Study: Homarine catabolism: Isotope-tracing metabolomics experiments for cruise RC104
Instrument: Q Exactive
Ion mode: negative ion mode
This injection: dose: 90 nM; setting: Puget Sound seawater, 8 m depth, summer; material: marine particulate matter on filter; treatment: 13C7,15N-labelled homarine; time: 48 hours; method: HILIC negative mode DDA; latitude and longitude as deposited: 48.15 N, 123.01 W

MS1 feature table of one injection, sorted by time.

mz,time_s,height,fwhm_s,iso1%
228.0693,611,1.4e4,17,-
288.9086,611,1.2e4,7,-
92.0240,611,7.2e4,5,-
120.0554,611,6.8e4,6,-
131.0350,611,6.4e4,3,-
122.0347,611,5.0e4,6,-
157.0507,611,3.9e4,8,-
99.0184,611,2.8e4,5,-
197.9570,611,1.8e4,7,-
174.8277,611,1.5e4,50,-
113.0343,611,1.4e4,26,-
161.0451,611,1.3e4,10,-
65.0132,613,5.2e4,9,-
216.9334,613,2.9e4,14,-
286.9115,613,2.9e4,43,-
248.9728,613,1.7e4,77,-
204.9855,613,1.6e4,15,-
118.0033,613,1.4e4,9,-
228.9168,613,1.4e4,18,-
61.0165,614,7.1e4,13,-
198.9535,614,6.2e4,45,-
164.0376,614,2.3e4,20,-
172.9568,614,2.1e4,27,-
96.7221,614,1.7e4,26,-
164.9355,614,1.5e4,15,-
166.8343,615,2.4e4,23,-
96.9859,615,2.2e4,15,-
96.9529,615,1.9e4,6,-
187.0966,617,3.8e4,27,-
119.0159,617,1.2e4,15,-
96.9587,618,2.7e4,11,-
220.9734,618,1.3e4,9,-
245.0854,618,1.3e4,14,-
272.1081,619,1.8e4,18,-
119.0336,619,1.5e4,20,-
159.0764,621,9.9e4,26,-
163.0269,622,5.9e4,11,-
110.8977,622,4.4e4,54,-
196.0640,622,2.2e4,33,-
185.9485,622,1.4e4,18,-
